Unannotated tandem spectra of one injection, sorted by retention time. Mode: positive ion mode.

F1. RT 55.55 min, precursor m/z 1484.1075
          MZ      int (%)
=========================
    722.7603            6
    734.6346           11
    736.8260           10
    747.5733            5
    748.7288            4
    758.8347            4
    760.6571          100
    766.9111            4
   1305.3853            5
   1452.2427            5

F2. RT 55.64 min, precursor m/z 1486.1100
          MZ      int (%)
=========================
    529.6748            7
    542.5158            7
    602.4889           11
    707.7117            6
    718.7842           48
    719.5752           16
    724.5389           14
    726.6973           19
    731.7024            7
    734.6953           11
    735.7402            9
    752.4930            7
    756.8657           16
    760.7993           78
    761.6951          100
    762.6891           46
    767.5831           20
    768.7969           58
    782.7276           49
    858.8701            8
    908.9203           11
    920.0524            8
    936.0413            8
   1202.9031            8
   1427.4752            7
   1450.6782           11
   1454.3226            7
   1468.3955            7

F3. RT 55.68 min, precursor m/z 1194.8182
          MZ      int (%)
=========================
    563.3110           17
    619.3845           26
    675.4536           40
    729.3094           71
    731.5374           58
    783.7227            6
    784.8182           20
    785.4344           78
    786.4415            5
    787.7511           14
    840.2267            9
    841.3724          100
    842.2639            6
    843.6805           10
    896.9175           16
    897.6074           37
    899.7239           12
    952.8544            4
    953.7418           14

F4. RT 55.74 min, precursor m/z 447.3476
          MZ      int (%)
=========================
     85.0706           13
     99.0759           11
    141.0802           56
    149.0021            5
    289.0840          100
    307.1697           28
    431.0626           10

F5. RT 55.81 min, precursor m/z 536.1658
          MZ      int (%)
=========================
    149.0452           64
    167.0557           20
    221.0846           11
    223.0639            8
    225.0432           11
    239.0953            7
    281.0517           55
    299.0623          100
    326.9662            7
    341.0186            6
    344.9771           35
    359.0293           12
    415.0374           10

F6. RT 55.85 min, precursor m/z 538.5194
          MZ      int (%)
=========================
    149.0450           78
    150.0434            6
    151.0419           16
    167.0554           21
    221.0847           14
    223.0634           11
    239.0965            7
    264.2690           27
    268.2991            6
    281.0514           44
    282.0521           23
    282.2807           15
    283.0485           52
    296.3291            7
    299.0621           83
    300.0621           38
    301.0590          100
    343.0142            9
    344.9758           11
    345.9792            7
    346.9742           28
    359.0284            8
    361.0271           21
    415.0345           10
    416.0363            8
    417.0349           76
    505.1010            7
    520.5469           13

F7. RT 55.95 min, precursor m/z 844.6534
          MZ      int (%)
=========================
    184.0407           14
    246.1674            5
    262.1435            6
    478.4449            5
    504.3550            9
    540.5123            7
    564.6024            4
    588.4662            9
    589.6951           18
    599.7519            6
    658.7309            6
    659.6575           46
    661.7344           14
    664.5959            5
    703.7239          100
    704.5530            8
    723.5768           17
    746.6473            5
    784.9181           22
    785.7177           67
    786.7773           31
    808.6548            5
    826.8013           38
    827.9305            7

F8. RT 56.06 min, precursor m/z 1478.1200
          MZ      int (%)
=========================
    716.8433            4
    717.7576            6
    718.7848           91
    732.7048           13
    744.7550            6
    760.6770          100
    761.7491           12
    774.7970           17
    943.8518            6
   1419.4244            6

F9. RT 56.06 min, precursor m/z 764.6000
          MZ      int (%)
=========================
    125.0001            7
    184.0735          100
    185.0772           42
    186.0779           44
    187.0812           11

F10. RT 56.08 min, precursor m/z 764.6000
          MZ      int (%)
=========================
    184.0280          100
    185.0119           51
    186.0090           52
    187.0055           14
    623.6289            9
    705.7521            7
    721.5708            6
    746.7817            4

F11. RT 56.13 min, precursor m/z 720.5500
          MZ      int (%)
=========================
    184.0735           17
    577.6586           10
    578.6932           30
    579.6677          100

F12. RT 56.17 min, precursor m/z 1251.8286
          MZ      int (%)
=========================
    401.2710           15
    488.4470           23
    528.6909           22
    533.6011           16
    595.5065           41
    600.9628           13
    606.0316           22
    625.7207           39
    647.3882          100
    649.3910           37
    675.6963           19
    734.2020           15
    876.8943           20
    911.6660           43
    974.3685           14
    980.0330           15
    994.0659           21
   1032.4403           39
   1092.8362           19
   1121.9777           30
   1152.1688           21
   1183.7201           19
   1192.2219           87
   1195.9507           23
   1216.1984           17
   1219.3187           28
   1234.1991           96
   1241.3234           14

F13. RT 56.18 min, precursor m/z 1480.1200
          MZ      int (%)
=========================
    378.3496            5
    577.6768           24
    718.7517           87
    719.7040           66
    720.6796           50
    732.7111           10
    733.6873           15
    734.7933           23
    744.9015            5
    746.7363           16
    756.7018            6
    760.6813          100
    761.7251           84
    762.7291           66
    774.8656            8
    775.6860            8
    776.6714            6
    787.8165            4
    804.5536            4
    943.8638           14
    944.9039            6
    945.9011            8
   1420.5360            6
   1421.2706            6

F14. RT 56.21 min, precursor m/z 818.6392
          MZ      int (%)
=========================
    184.1115           44
    184.9116            5
    631.7848            4
    633.8876            9
    677.6401           87
    706.4110            4
    759.7429           22
    760.7355          100
    800.8510           10
    801.9189            5

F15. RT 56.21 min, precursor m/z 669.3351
          MZ      int (%)
=========================
    277.3003           11
    295.2736           85
    340.0284           30
    650.9010            7
    652.3127          100

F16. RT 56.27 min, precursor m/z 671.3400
          MZ      int (%)
=========================
    295.2824           39
    296.2873           17
    297.2907           21
    340.0683            7
    340.9882            5
    342.0987           14
    652.7505            8
    654.2178          100

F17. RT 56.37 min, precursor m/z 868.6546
          MZ      int (%)
=========================
    184.0560            5
    246.1423           27
    309.3685           11
    478.5598            8
    479.5190            8
    480.4901            7
    482.5091           12
    504.4356           17
    508.4577            8
    562.6964            5
    586.5824            7
    603.7256            6
    611.7274            6
    612.6991           12
    613.7412           70
    683.7252          100
    685.6403            7
    727.8031           11
    737.7288           10
    740.7289            6
    783.6355           11
    808.9636           39
    809.6622           28
    810.7316           63
    825.6232            5
    836.7860            7
    850.8074           63
    851.8755           24

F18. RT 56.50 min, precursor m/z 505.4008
          MZ      int (%)
=========================
    193.1923            4
    281.1380            9
    282.1623            5
    283.1089            6
    417.1812            6
    435.4006            4
    445.3783            9
    446.3021            8
    447.5163            9
    477.7527            5
    487.5187          100
    488.4427            6
    489.3457            5
    497.0932            7

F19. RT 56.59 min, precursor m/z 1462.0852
          MZ      int (%)
=========================
    577.6141           63
    603.6241          100
    718.5736           37
    744.6290           66

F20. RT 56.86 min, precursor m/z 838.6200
          MZ      int (%)
=========================
    184.0401          100
    185.0236           25
    186.0129            9
    262.0515            5
    653.6716           16

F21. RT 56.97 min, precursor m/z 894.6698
          MZ      int (%)
=========================
    506.6039           16
    507.4587           21
    508.6040            9
    553.0693           13
    605.6200           10
    637.7213           18
    638.8192           40
    639.6776          100
    640.5513            9
    649.7101           21
    697.7550            7
    709.8362           25
    711.5795           21
    748.9998           14
    761.7970            9
    762.8423           29
    763.7697           61
    773.6206           21
    796.7192            9
    817.5696           11
    820.7876            8
    834.8119           25
    835.6504           14
    836.8312           76
    841.9106           10
    862.9877           22
    876.8940           57
    877.8365           28

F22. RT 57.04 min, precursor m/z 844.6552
          MZ      int (%)
=========================
    184.0351           10
    246.0251            5
    309.3528            5
    506.5131            6
    589.7202           15
    603.8167            6
    659.7473           42
    682.7748            5
    703.7223           64
    723.5964            5
    784.7322            4
    785.5786           18
    786.7050          100
    808.6204            6
    826.7540           35
    827.8652            5

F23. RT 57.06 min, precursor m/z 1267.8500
          MZ      int (%)
=========================
    277.2279           58
    498.3469           53
    554.4135           52
    635.4972           78
    643.7928           42
    652.7655           45
    655.7620           36
    675.7690           76
    703.8842           51
    883.9559           55
    900.9408           36
    962.0736           57
    982.2698           58
   1010.6593           81
   1024.3783           39
   1039.7695           50
   1064.9644           48
   1082.2089           48
   1114.5110           37
   1168.0304           57
   1180.0327           46
   1182.1265           85
   1189.9709           81
   1198.1681           35
   1209.3097           35
   1229.9498          100
   1235.9240           66
   1261.4639           56

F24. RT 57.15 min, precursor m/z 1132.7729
          MZ      int (%)
=========================
    309.3145           42
    504.4363           23
    555.4840           16
    590.7743           20
    617.2457           16
    628.7223           47
    660.5042           21
    729.0415           21
    772.7588           32
    798.8047           34
    824.9236           22
    907.0725           19
    920.2664           28
    922.9481           17
    932.8268           31
    946.9163           18
    952.1218           19
    991.9204           24
    992.9858           23
   1016.5481           16
   1041.0477           30
   1073.1912           39
   1074.4735           19
   1080.1886           20
   1096.8330           28
   1100.9541           34
   1115.0189          100
   1115.9877           41

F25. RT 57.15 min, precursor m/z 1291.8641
          MZ      int (%)
=========================
    106.9089            8
    111.0236            7
    126.0142            6
    144.1501            7
    166.2039            6
    245.9787            6
    312.8649            6
    322.7173            8
    327.2069            6
    422.3802            6
    528.3156            7
    567.1508            7
    625.4060            6
    715.0160            6
    840.6597            6
    943.3969            7
    983.7510            7
    998.7332           37
    999.7383           52
   1000.7470          100
   1030.4252            6
   1113.5565            6
   1124.9940            7
   1168.4425            8
   1269.8966            8

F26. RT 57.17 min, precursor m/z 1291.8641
          MZ      int (%)
=========================
    638.2123            4
    694.8221            4
    998.1377           19
    999.0371           61
   1000.0259           77
   1000.9679          100
   1001.9489            7
   1245.9359            4
   1274.0602            8

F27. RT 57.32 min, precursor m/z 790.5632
          MZ      int (%)
=========================
    120.9664           16
    164.0085           28
    184.0736          100
    185.0774           29
    186.0780           25
    187.0814            5
    341.3057            8
    627.5355           15
    649.5176           55
    747.4937            7

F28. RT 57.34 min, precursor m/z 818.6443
          MZ      int (%)
=========================
    184.0101          100
    550.4896           17
    633.7587           58
    677.6497           39
    758.7549            4
    759.6429           21
    760.6708            4
    775.7644           18
    800.7633           42
    801.9380            6

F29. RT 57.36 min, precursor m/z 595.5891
          MZ      int (%)
=========================
    537.5960          100
    539.6063            5
    577.5315           36
    578.6192           15

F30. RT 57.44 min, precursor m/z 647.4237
          MZ      int (%)
=========================
    479.2295            7
    479.2788            5
    535.2777           38
    535.3445           74
    591.3550          100
    647.4232          100

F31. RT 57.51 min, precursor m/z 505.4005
          MZ      int (%)
=========================
    123.0959           48
    151.0920           35
    169.0404           21
    179.1882           42
    193.0867           27
    197.1729           20
    221.2040           34
    249.2765           21
    281.1598           62
    282.1132           29
    283.2225           43
    291.3229           21
    295.3554           30
    309.3550           27
    417.2714           67
    421.4657           74
    429.4669           27
    435.4948           32
    445.5135           52
    446.3799           40
    447.4934           54
    469.4984           59
    473.5787           67
    477.6548           23
    486.9732           49
    488.5588           64
    496.3797           29
    497.1111          100

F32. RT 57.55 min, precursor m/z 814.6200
          MZ      int (%)
=========================
    184.0566          100
    185.0509           27
    186.0625            9
    629.6526           83
    673.6591            6
    755.6445           22
    771.6387           26
    796.7778            5

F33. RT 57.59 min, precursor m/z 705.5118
          MZ      int (%)
=========================
    184.0805          100
    185.0125           14
    314.1353            5
    315.3640            7
    339.3324            9
    340.3729           17
    341.4119           12
    364.3318           28
    365.3263           55
    366.3358           41
    367.3741           21
    391.4442           14
    392.4395           18
    563.5912           12
    564.6544           20
    645.8817           12
    646.7011            5
    647.6609           29
    649.6481           12
    670.5963            4
    686.7480           50
    687.7492           59
    688.8062            5

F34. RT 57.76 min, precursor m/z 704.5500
          MZ      int (%)
=========================
    184.0733           54
    313.2739           12
    314.2767           17
    315.2801            9
    339.2896           60
    340.2930          100
    341.2956           66
    364.2614           11
    365.2645           15
    366.2672            7

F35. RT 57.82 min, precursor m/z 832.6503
          MZ      int (%)
=========================
    125.0000            7
    146.9818           22
    184.0734          100
    246.0890           49
    649.5153           11
    832.6542            4

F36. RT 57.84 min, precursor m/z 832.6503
          MZ      int (%)
=========================
    184.0995            8
    246.0729           10
    355.1188           13
    577.6796            5
    649.6696           15
    691.7396            8
    773.6335          100
    789.6155            9
    814.7651            7

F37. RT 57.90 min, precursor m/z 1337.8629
          MZ      int (%)
=========================
    395.2919           44
    733.5965           26
    768.9016           35
    820.2755           33
    850.4701           21
    853.9126           50
    872.1263           32
    881.9469           21
    887.7327           22
    946.2700           28
    971.2472           65
    971.9658           80
    973.0250           66
   1023.8909           23
   1048.3707           24
   1055.6000           29
   1066.5330           59
   1076.4415           66
   1116.8131           27
   1135.9088           41
   1173.8425           25
   1184.0763           54
   1207.3900           33
   1215.3746           37
   1262.3124           39
   1319.4254           31
   1320.1594          100
   1320.7781           53

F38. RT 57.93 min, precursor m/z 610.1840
          MZ      int (%)
=========================
    149.0452           17
    167.0557            5
    221.0846           26
    239.0952           17
    281.0516           11
    285.0101           29
    299.0623           22
    344.9771            5
    355.0705          100
    400.9854           11
    415.0372           10
    418.9962            8

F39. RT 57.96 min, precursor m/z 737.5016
          MZ      int (%)
=========================
    116.1071            6
    123.1170           17
    146.9819           14
    184.0735           64
    185.0772           23
    186.0779           15
    311.2948            9
    368.3526          100
    394.3700            4
    591.5351            5
    613.5141            6

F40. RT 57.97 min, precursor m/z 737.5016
          MZ      int (%)
=========================
    184.0070           21
    185.0422            9
    368.3751          100
    591.7133            4
    613.6397           38
    639.6004            5
    690.6774            6
    719.7164           11
    720.7065            5

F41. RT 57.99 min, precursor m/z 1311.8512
          MZ      int (%)
=========================
    519.3765           16
    680.6091           16
    701.4514           18
    709.6174           16
    744.7338           59
    746.6782           23
    774.8243           34
    826.0750           17
    893.4780           19
    898.9227           23
    927.6169           17
    935.7397           20
    938.2052           22
    952.1379           18
    998.8492           16
   1001.3662           20
   1002.0988           16
   1040.8961           25
   1049.9817           25
   1055.8457           55
   1109.1064           31
   1157.3629           37
   1197.2382           26
   1203.1627           27
   1223.9791           40
   1252.1774           18
   1294.0684          100
   1294.7195           57

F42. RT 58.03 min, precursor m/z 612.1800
          MZ      int (%)
=========================
    149.0451           24
    151.0417            5
    167.0555            6
    221.0844           27
    222.0845            8
    223.0808           11
    239.0950           18
    240.0958            5
    241.0919            8
    281.0512           11
    283.0488            8
    285.0099           24
    286.0101           10
    287.0071           19
    299.0619           19
    300.0623            7
    301.0590           15
    346.9737            5
    355.0703           64
    356.0708           39
    357.0677          100
    402.9828           12
    415.0364            4
    417.0352           12
    420.9930            9

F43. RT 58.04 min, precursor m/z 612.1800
          MZ      int (%)
=========================
    283.1966            4
    355.1532           58
    356.1417           41
    357.1426          100
    373.1822            6
    579.2183            8
    595.1483            5

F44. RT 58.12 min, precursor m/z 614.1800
          MZ      int (%)
=========================
    149.0450           22
    151.0417           10
    221.0844           18
    222.0851           11
    223.0811           22
    239.0952           12
    240.0955            8
    241.0916           13
    283.0494           10
    285.0096           13
    286.0102            9
    287.0068           29
    288.0063            8
    289.0046            8
    299.0613            9
    300.0620            8
    301.0594           22
    302.0599            7
    355.0704           22
    356.0710           24
    357.0680          100
    358.0681           44
    359.0657           59
    402.9812            8
    404.9814           11
    417.0362            7
    419.0337            9
    422.9928            8

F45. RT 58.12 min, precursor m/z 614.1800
          MZ      int (%)
=========================
    283.1546            6
    355.1644           17
    356.1583           28
    357.1394          100
    358.1387           51
    359.1343           66
    373.2468            5
    375.1659            5
    581.2190           11
    597.1091            8

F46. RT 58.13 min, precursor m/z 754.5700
          MZ      int (%)
=========================
    361.3451           15
    362.3273           26
    363.3181           16
    364.3193            4
    365.3038            5
    392.3655           63
    393.3542          100
    394.3494           56
    613.6481           57
    711.6055            4
    735.7272            4
    736.7178           36

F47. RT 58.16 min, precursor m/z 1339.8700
          MZ      int (%)
=========================
    261.9544           18
    449.1862           16
    545.2480           25
    561.2073           19
    774.4784           38
    814.0624           23
    835.6808           22
    855.7218           31
    892.5537           21
   1003.1332           38
   1009.2432           17
   1024.9344           24
   1029.9125           52
   1070.6549           17
   1077.5662           16
   1136.8629           17
   1139.8224           33
   1155.3248           42
   1192.1731           26
   1227.2898           24
   1262.8062           50
   1277.2081           23
   1278.3538           37
   1280.1051           33
   1296.2310           75
   1321.2600           23
   1322.1543          100
   1325.7712           16

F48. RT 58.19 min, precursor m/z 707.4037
          MZ      int (%)
=========================
    184.0376           26
    322.0376           33
    333.3448           29
    351.3553          100
    565.6028           10
    566.7090            7
    688.8643           10
    690.3165           72

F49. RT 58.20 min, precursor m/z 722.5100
          MZ      int (%)
=========================
    184.0383          100
    185.0192           23
    598.7019            7
    663.5303           38

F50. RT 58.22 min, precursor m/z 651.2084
          MZ      int (%)
=========================
    309.2767            5
    325.3322            4
    351.2929            4
    367.2563            4
    423.5063            6
    476.4853            4
    533.5491            6
    537.5145            4
    571.7623            5
    575.5423            7
    577.6301            9
    578.7123            6
    591.6932           14
    592.6865           13
    593.8351           22
    594.6131           15
    595.5550           37
    605.7576            5
    606.9340            6
    609.0114            4
    614.9127            5
    615.8167            9
    619.0214            6
    619.7357           18
    623.7184            4
    632.7628          100
    633.7860           61
    634.7856            9

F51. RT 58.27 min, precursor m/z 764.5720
          MZ      int (%)
=========================
    102.1280          100
    184.0735           43
    185.0771           12
    186.0778            5

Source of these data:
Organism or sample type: Homo sapiens
Instrument: LTQ Orbitrap Velos
Run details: time: 12 h; material: primary lung fibroblasts; treatment: icMERS-CoV infection; method: lipidomics LC-MS/MS, HSST3 column, positive mode
Study: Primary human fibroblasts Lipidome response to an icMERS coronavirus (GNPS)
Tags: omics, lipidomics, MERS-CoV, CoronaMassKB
